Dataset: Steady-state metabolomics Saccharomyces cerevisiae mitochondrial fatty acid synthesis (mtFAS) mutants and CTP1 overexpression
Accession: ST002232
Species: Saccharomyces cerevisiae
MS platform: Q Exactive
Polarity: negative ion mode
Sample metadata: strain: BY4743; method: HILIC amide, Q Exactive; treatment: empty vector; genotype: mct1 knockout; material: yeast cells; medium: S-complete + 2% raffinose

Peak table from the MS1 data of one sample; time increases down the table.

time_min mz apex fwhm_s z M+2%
2.55 120.061 1.6e6 11 - -
2.55 156.040 1.4e6 4 - -
2.55 106.078 1.4e6 7 - -
2.55 106.048 1.3e6 3 - -
2.55 106.047 1.8e6 1 - -
2.56 124.015 3.3e6 4 - -
2.56 251.105 4.4e6 7 - -
2.56 134.047 3.4e6 2 - -
2.56 253.084 3.4e6 7 - -
2.56 222.079 3.3e6 11 - -
2.56 215.069 2.6e6 16 - -
2.56 280.095 2.2e6 4 - -
2.56 267.111 2.0e6 2 - -
2.57 134.047 5.2e6 3 - -
2.57 187.134 3.7e6 4 - -
2.57 255.233 2.3e6 9 - -
2.57 72.993 1.6e6 8 - -
2.57 281.248 1.5e6 12 - -
2.58 82.041 6.1e6 2 - -
2.58 201.090 4.9e6 2 - -
2.58 278.116 4.1e6 2 - -
2.58 82.030 3.7e6 2 - -
2.58 249.089 3.4e6 12 - -
2.58 240.100 3.4e6 4 - -
2.58 254.116 3.0e6 2 - -
2.58 282.111 2.9e6 2 - -
2.58 290.116 2.7e6 2 - -
2.58 267.100 2.7e6 6 - -
2.58 189.042 2.7e6 12 - -
2.58 280.131 2.7e6 4 - -
2.58 176.094 2.6e6 4 - -
2.58 303.111 2.4e6 7 - -
2.58 187.082 2.3e6 1 - -
2.58 268.132 2.2e6 3 - -
2.58 292.131 2.0e6 2 - -
2.58 238.073 2.0e6 3 - -
2.58 199.099 1.8e6 3 - -
2.58 211.063 1.7e6 1 - -
2.58 188.047 1.7e6 3 - -
2.58 231.100 1.7e6 2 - -
2.58 307.142 1.6e6 7 - -
2.58 281.115 1.6e6 2 - -
2.58 308.126 1.6e6 8 - -
2.58 281.127 1.5e6 13 - -
2.58 292.095 1.4e6 6 - -
2.58 254.079 1.4e6 9 - -
2.58 335.137 1.3e6 9 - -
2.58 248.069 1.3e6 6 - -
2.58 106.045 7.0e6 2 - -
2.58 106.038 6.9e6 2 - -
2.58 109.005 1.5e6 9 - -
2.58 118.045 1.4e6 6 - -
2.59 310.098 2.1e6 4 - -
2.60 241.121 2.4e6 4 - -
2.60 226.093 1.7e6 11 - -
2.60 292.131 1.8e6 2 - -
2.61 315.100 4.8e6 5 1 -
2.62 183.042 2.0e6 9 - -
2.62 106.005 2.0e6 7 - -
2.62 93.010 1.0e7 25 - -
2.62 120.021 8.9e6 6 - -
2.62 182.047 8.8e6 4 - -
2.62 143.037 8.0e6 4 1 -
2.62 170.047 7.9e6 3 1 -
2.62 141.021 6.9e6 2 - -
2.62 117.021 6.7e6 5 - -
2.62 108.021 5.8e6 6 - -
2.62 132.021 4.3e6 4 - -
2.62 144.021 4.2e6 5 - -
2.62 186.042 3.5e6 3 - -
2.62 102.010 3.3e6 3 - -
2.62 144.044 3.2e6 4 - -
2.62 145.016 3.1e6 2 - -
2.62 124.015 3.0e6 3 - -
2.62 198.042 2.7e6 4 - -
2.62 114.010 2.6e6 4 - -
2.62 171.031 2.6e6 6 - -
2.62 168.032 2.4e6 4 - -
2.62 156.032 2.3e6 4 - -
2.62 183.031 2.2e6 3 - -
2.62 167.036 1.9e6 6 - -
2.62 142.016 1.8e6 3 - -
2.62 130.029 1.7e6 3 - -
2.62 103.018 1.7e6 2 - -
2.62 169.040 1.6e6 3 - -
2.62 169.016 1.6e6 2 - -
2.62 180.032 1.5e6 15 - -
2.62 128.013 1.5e6 3 - -
2.62 144.032 1.4e6 4 - -
2.62 225.053 1.3e6 20 - -
2.64 123.032 2.2e6 13 - -
2.64 94.005 2.1e6 6 - -
2.64 147.040 1.9e6 3 - -
2.64 108.034 2.2e6 6 - -
2.64 149.061 3.7e6 2 - -
2.65 107.025 1.0e7 21 - -
2.65 147.031 9.4e6 6 - -
2.65 159.031 8.8e6 3 - -
2.65 200.058 5.4e6 15 - -
2.65 135.031 5.2e6 9 - -
2.65 97.005 4.7e6 3 - -
2.65 101.000 3.5e6 1 - -
2.65 135.945 2.7e6 3 - -
2.65 133.016 2.2e6 4 - -
2.65 77.014 2.1e6 6 - -
2.65 214.093 2.0e6 8 - -
2.66 91.013 1.8e6 5 - -
2.66 184.027 1.5e6 4 - -
2.66 137.941 1.3e6 3 - -
2.67 479.161 4.1e6 2 1 -
2.67 315.254 4.0e6 2 - -
2.67 450.262 2.4e6 2 - -
2.67 255.233 2.3e6 2 - -
2.67 165.056 5.4e6 2 - -
2.67 117.929 2.0e6 4 - -
2.67 147.045 1.6e6 2 - -
2.68 134.047 7.0e6 2 - -
2.68 131.072 6.0e6 2 - -
2.68 82.041 5.1e6 6 - -
2.68 305.127 3.3e6 2 - -
2.68 128.018 2.6e6 2 - -
2.68 215.105 2.6e6 2 - -
2.68 116.051 2.0e6 5 - -
2.68 332.137 1.6e6 2 - -
2.68 330.122 1.5e6 3 - -
2.68 235.088 1.5e6 2 - -
2.69 333.111 6.6e6 1 - -
2.69 134.060 5.1e6 9 - -
2.69 93.021 3.2e6 2 - -
2.69 138.031 3.0e6 14 - -
2.69 174.031 2.8e6 2 - -
2.69 165.042 2.7e6 3 - -
2.69 215.058 2.4e6 2 - -
2.69 171.103 2.3e6 3 - -
2.69 148.016 2.3e6 3 - -
2.69 163.026 2.2e6 3 - -
2.69 135.971 1.8e6 14 - -
2.69 162.042 1.8e6 4 - -
2.69 92.029 1.4e6 11 - -
2.69 153.031 1.4e6 16 - -
2.69 202.037 1.4e6 3 - -
2.69 190.037 1.3e6 7 - -
2.69 126.031 1.3e6 21 - -
2.70 121.028 4.3e6 1 - -
2.70 124.015 4.0e6 2 - -
2.70 113.000 1.5e6 5 - -
2.70 142.016 1.5e6 2 - -
2.70 121.016 1.4e6 4 - -
2.70 158.047 9.7e6 3 - -
2.70 149.047 9.4e6 22 - -
2.70 119.025 7.6e6 10 - -
2.70 99.020 7.1e6 7 - -
2.70 117.021 6.6e6 3 - -
2.70 141.021 5.3e6 3 - -
2.70 150.031 4.8e6 16 - -
2.70 97.005 4.7e6 1 - -
2.70 146.056 4.6e6 3 - -
2.70 164.047 4.3e6 7 - -
2.70 104.026 4.1e6 15 - -
2.70 174.042 3.4e6 3 - -
2.70 162.031 3.4e6 22 - -
2.70 135.020 2.8e6 7 - -
2.70 122.056 2.6e6 14 - -
2.70 239.069 2.4e6 6 - -
2.70 102.010 2.4e6 3 - -
2.70 136.015 2.1e6 3 - -
2.70 137.047 1.6e6 11 - -
2.71 211.074 1.0e7 3 - -
2.71 202.073 7.2e6 2 - -
2.71 148.063 7.1e6 6 - -
2.71 227.105 6.4e6 8 - -
2.71 188.058 6.1e6 3 - -
2.71 188.094 5.9e6 10 - -
2.71 199.074 5.6e6 17 - -
2.71 82.041 5.4e6 2 - -
2.71 266.116 5.4e6 2 - -
2.71 146.047 5.4e6 3 - -
2.71 160.063 5.1e6 1 - -
2.71 251.105 4.4e6 10 - -
2.71 279.111 4.1e6 2 - -
2.71 276.100 4.0e6 1 - -
2.71 250.085 3.9e6 3 - -
2.71 158.056 3.6e6 3 - -
2.71 82.030 3.6e6 7 - -
2.71 214.110 3.6e6 10 - -
2.71 208.063 3.1e6 2 - -
2.71 317.127 3.0e6 4 - -
2.71 176.058 2.9e6 7 - -
2.71 293.127 2.9e6 1 - -
2.71 119.037 2.9e6 7 - -
2.71 176.047 2.8e6 2 - -
2.71 277.095 2.6e6 1 - -
2.71 280.132 2.6e6 3 - -
2.71 149.083 2.5e6 2 - -
2.71 303.111 2.5e6 1 - -
2.71 154.041 2.5e6 3 - -
2.71 263.105 2.5e6 4 - -
2.71 257.116 2.5e6 7 - -
2.71 173.058 2.3e6 1 - -
2.71 224.058 2.3e6 2 - -
